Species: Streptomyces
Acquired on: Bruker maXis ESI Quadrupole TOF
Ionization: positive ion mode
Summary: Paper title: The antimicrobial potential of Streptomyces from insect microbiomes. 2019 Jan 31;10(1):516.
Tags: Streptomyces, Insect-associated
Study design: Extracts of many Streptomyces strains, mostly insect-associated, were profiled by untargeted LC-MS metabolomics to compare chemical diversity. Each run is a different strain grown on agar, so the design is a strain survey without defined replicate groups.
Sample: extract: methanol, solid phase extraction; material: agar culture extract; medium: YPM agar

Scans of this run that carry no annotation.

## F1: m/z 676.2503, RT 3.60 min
low abundance (<5%): 294.0296, 361.0436
less abundant (5-30%): 674.2535
abundant (>30%): 676.2477

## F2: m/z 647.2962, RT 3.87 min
low abundance (<5%): 645.2758
abundant (>30%): 647.2939

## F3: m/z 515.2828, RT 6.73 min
less abundant (5-30%): 287.1459, 402.2161
abundant (>30%): 401.2133, 515.2816

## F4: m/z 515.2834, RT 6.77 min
low abundance (<5%): 288.1489, 403.2207
less abundant (5-30%): 287.1453, 402.2159
abundant (>30%): 401.2130, 515.2802

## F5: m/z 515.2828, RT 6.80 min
low abundance (<5%): 288.1503
less abundant (5-30%): 287.1464, 402.2162
abundant (>30%): 401.2132, 515.2809

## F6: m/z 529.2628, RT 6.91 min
low abundance (<5%): 300.1416, 302.1303
less abundant (5-30%): 171.0630, 251.1238, 267.1202, 268.1234, 301.1252, 382.1905, 383.1886, 414.2087, 416.1970
abundant (>30%): 269.1360, 381.1874, 415.1920, 529.2604

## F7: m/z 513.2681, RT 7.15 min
low abundance (<5%): 286.1331, 287.1441, 401.2083
less abundant (5-30%): 285.1314, 400.2013
abundant (>30%): 399.1977, 513.2659

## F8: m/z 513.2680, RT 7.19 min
low abundance (<5%): 286.1349, 287.1451, 401.2054
less abundant (5-30%): 285.1304, 400.2018
abundant (>30%): 399.1978, 513.2662

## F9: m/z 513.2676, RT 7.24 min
low abundance (<5%): 286.1364, 287.1453, 381.1909, 401.2063
less abundant (5-30%): 285.1313, 399.1978, 400.2012
abundant (>30%): 513.2660

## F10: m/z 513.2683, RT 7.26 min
low abundance (<5%): 286.1348, 399.2567, 401.2057
less abundant (5-30%): 285.1311, 400.2001
abundant (>30%): 399.1972, 513.2661

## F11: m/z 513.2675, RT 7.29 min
low abundance (<5%): 401.2078
less abundant (5-30%): 285.1319, 400.2045
abundant (>30%): 399.1975, 513.2665

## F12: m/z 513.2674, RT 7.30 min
less abundant (5-30%): 285.1295, 286.1327, 400.2014
abundant (>30%): 399.1985, 513.2665

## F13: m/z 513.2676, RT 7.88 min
low abundance (<5%): 286.1336, 399.1957
less abundant (5-30%): 285.1294
abundant (>30%): 513.2667

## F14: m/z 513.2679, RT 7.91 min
less abundant (5-30%): 285.1318, 399.1960, 511.2533
abundant (>30%): 513.2655

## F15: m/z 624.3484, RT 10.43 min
low abundance (<5%): 364.1920, 412.2131, 413.2158, 525.2851, 540.0043
less abundant (5-30%): 312.1413, 363.1872, 411.2102, 622.0287
abundant (>30%): 624.3453

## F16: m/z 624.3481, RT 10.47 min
low abundance (<5%): 240.1204, 313.1457, 364.1899, 407.2154, 412.2148, 524.2916, 539.9981
less abundant (5-30%): 312.1415, 363.1902, 411.2096, 622.0297
abundant (>30%): 624.3458

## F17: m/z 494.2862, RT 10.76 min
low abundance (<5%): 359.2160
abundant (>30%): 494.2846

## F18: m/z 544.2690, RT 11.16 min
low abundance (<5%): 200.9521
abundant (>30%): 544.2662

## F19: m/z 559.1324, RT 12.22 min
low abundance (<5%): 208.0333, 209.0293, 224.0651, 225.0662, 226.0463, 268.9965, 282.0506, 358.0648
less abundant (5-30%): 207.0336, 223.0639, 266.9982, 268.0000, 281.0517, 283.0484, 355.0709, 356.0717, 357.0672
abundant (>30%): 559.1305

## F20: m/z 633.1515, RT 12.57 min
low abundance (<5%): 158.9649, 207.0332, 209.0275, 224.0649, 225.0419, 225.0625, 226.9508, 268.9968, 282.0529, 283.0483, 285.0074, 299.0627, 341.0185, 343.0149, 344.0131, 358.0658, 359.0291, 361.0281
less abundant (5-30%): 223.0634, 266.9991, 267.9997, 281.0508, 342.0189, 355.0688, 356.0692, 357.0675
abundant (>30%): 633.1486

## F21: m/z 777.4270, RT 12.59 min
low abundance (<5%): 200.9528, 691.3467
abundant (>30%): 777.4236

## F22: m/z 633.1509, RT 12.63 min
low abundance (<5%): 216.9403, 301.1404
less abundant (5-30%): 158.9651, 208.0343, 223.0640, 224.0639, 226.9510, 266.9987, 267.9986, 281.0505, 282.0502, 283.0514, 355.0695, 356.0706, 357.0673
abundant (>30%): 633.1481

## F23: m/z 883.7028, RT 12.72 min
less abundant (5-30%): 226.9528
abundant (>30%): 881.7028, 883.6987

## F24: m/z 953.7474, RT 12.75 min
low abundance (<5%): 158.9653, 297.2976, 311.3124
less abundant (5-30%): 200.9534, 226.9523
abundant (>30%): 953.7434

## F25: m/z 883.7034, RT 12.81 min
low abundance (<5%): 226.9530, 411.1837
less abundant (5-30%): 200.9528
abundant (>30%): 881.7020, 883.6996

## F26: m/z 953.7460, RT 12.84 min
low abundance (<5%): 226.9523, 297.2969, 311.3140, 315.3063, 437.1879, 531.4364, 647.4183
less abundant (5-30%): 200.9536, 301.2106, 411.1883
abundant (>30%): 953.7429

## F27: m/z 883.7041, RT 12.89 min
low abundance (<5%): 200.9527, 783.6920
less abundant (5-30%): 226.9529
abundant (>30%): 881.7052, 883.7004

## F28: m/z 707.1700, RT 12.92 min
low abundance (<5%): 224.0639, 226.9531, 268.9981, 282.0499, 301.2107, 358.0712, 359.0268, 368.9047, 430.0887, 705.2075
less abundant (5-30%): 207.0344, 208.0338, 223.0641, 266.9994, 267.9967, 281.0513, 283.0497, 341.0176, 342.0179, 343.0140, 355.0697, 356.0696, 357.0669, 367.3030, 703.2068, 704.2106
abundant (>30%): 707.1672

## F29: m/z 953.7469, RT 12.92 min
low abundance (<5%): 200.9523, 226.9520, 298.2974, 529.4269
less abundant (5-30%): 297.2963
abundant (>30%): 953.7430

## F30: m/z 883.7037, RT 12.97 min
low abundance (<5%): 226.9520
less abundant (5-30%): 200.9536
abundant (>30%): 881.7042, 883.7003

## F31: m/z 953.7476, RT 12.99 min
low abundance (<5%): 193.0544, 200.9529, 226.9525, 267.0383, 277.1452, 297.2965, 311.3124, 312.3193, 530.4316, 949.8292
abundant (>30%): 953.7440

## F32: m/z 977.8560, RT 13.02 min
low abundance (<5%): 226.9525, 938.8627, 939.8515
less abundant (5-30%): 200.9518
abundant (>30%): 977.8528

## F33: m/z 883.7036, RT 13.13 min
low abundance (<5%): 200.9518, 226.9517, 771.6683
abundant (>30%): 881.7050, 883.7004

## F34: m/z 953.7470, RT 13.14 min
low abundance (<5%): 158.9643, 179.0012, 193.0561, 200.9543, 267.0399, 298.2973, 311.3123, 312.3200, 315.3045, 445.3338, 447.3368, 529.4292, 951.5673, 951.8353
less abundant (5-30%): 297.2961
abundant (>30%): 953.7442

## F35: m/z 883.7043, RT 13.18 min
low abundance (<5%): 200.9530, 226.9524, 519.3841
abundant (>30%): 881.7042, 883.7003

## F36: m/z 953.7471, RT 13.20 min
low abundance (<5%): 179.0020, 200.9526, 226.9522, 277.1440, 297.2978, 298.3000, 311.3120, 313.3117, 315.3046, 445.3345, 446.3372, 529.4231, 531.4234, 590.3950, 682.8448, 949.0113, 949.8152, 950.8329, 951.8359
abundant (>30%): 953.7432

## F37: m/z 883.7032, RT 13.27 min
low abundance (<5%): 158.9650, 200.9523, 329.2384, 439.2202, 549.2020
abundant (>30%): 881.7039, 883.7007

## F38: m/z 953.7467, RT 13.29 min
low abundance (<5%): 179.0016, 193.0534, 200.9507, 226.9506, 297.2994, 312.3166, 329.2440, 371.3187, 431.2828, 439.2159, 440.2187, 445.3372, 465.2155, 529.4244, 549.1927, 677.4814, 698.6125, 949.8139, 950.8183, 951.7287
abundant (>30%): 953.7441

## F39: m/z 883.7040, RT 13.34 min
low abundance (<5%): 200.9529, 226.9523
abundant (>30%): 881.7039, 883.7002

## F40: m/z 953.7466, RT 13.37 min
low abundance (<5%): 158.9659, 193.0539, 200.9531, 226.9498, 277.1472, 297.2963, 311.3115, 445.3330, 529.4252, 530.4309, 698.6135, 951.7327
abundant (>30%): 953.7427

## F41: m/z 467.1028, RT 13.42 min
low abundance (<5%): 207.0327, 326.9858, 329.2396, 345.0123, 361.0340
less abundant (5-30%): 147.0670, 190.9418, 325.9890, 341.0171, 342.0177, 343.0139
abundant (>30%): 467.1007

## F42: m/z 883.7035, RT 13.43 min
low abundance (<5%): 200.9521, 772.6713
abundant (>30%): 881.7043, 883.7002

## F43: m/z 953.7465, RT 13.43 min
low abundance (<5%): 200.9528, 226.9518, 297.2968, 311.3109, 329.3245, 336.9260, 529.4250, 530.4323, 697.6196, 699.6110
abundant (>30%): 953.7439

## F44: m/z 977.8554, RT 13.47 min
low abundance (<5%): 158.9651, 179.0017, 200.9513, 226.9514, 937.8596, 938.8660, 939.8667, 940.8549, 972.7231, 972.7731, 973.7150
abundant (>30%): 977.8514

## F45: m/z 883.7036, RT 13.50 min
low abundance (<5%): 200.9531, 783.6858
abundant (>30%): 881.7045, 883.7007

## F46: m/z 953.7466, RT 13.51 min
low abundance (<5%): 158.9671, 179.0016, 193.0181, 193.0542, 200.9534, 226.9524, 253.0192, 263.0952, 277.1471, 297.2976, 311.3133, 329.3221, 529.4285, 530.4290, 531.4283, 697.6129, 699.6140, 949.8209
abundant (>30%): 953.7442

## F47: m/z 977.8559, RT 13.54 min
low abundance (<5%): 158.9659, 179.0037, 200.9544, 226.9510, 572.8622, 937.8651, 939.8646, 975.8403
less abundant (5-30%): 938.8668
abundant (>30%): 977.8524

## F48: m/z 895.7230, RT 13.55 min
low abundance (<5%): 352.9160, 488.8958
less abundant (5-30%): 158.9651, 200.9528, 226.9514, 783.6865, 784.6902, 785.6908, 786.6944
abundant (>30%): 895.7200

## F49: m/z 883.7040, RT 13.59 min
low abundance (<5%): 200.9526, 226.9510, 783.6888
abundant (>30%): 881.7051, 883.7010

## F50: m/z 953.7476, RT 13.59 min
low abundance (<5%): 158.9715, 179.0022, 193.0566, 200.9540, 226.9511, 237.0796, 277.1472, 279.1426, 297.2976, 311.3132, 312.3132, 445.3365, 446.3386, 530.4278, 531.4256, 601.4896, 715.6254, 949.8154, 950.8274
abundant (>30%): 953.7434

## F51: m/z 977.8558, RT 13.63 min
low abundance (<5%): 158.9672, 200.9531, 572.8616, 937.8615, 938.8636, 939.8652, 940.8687
less abundant (5-30%): 226.9528
abundant (>30%): 977.8523
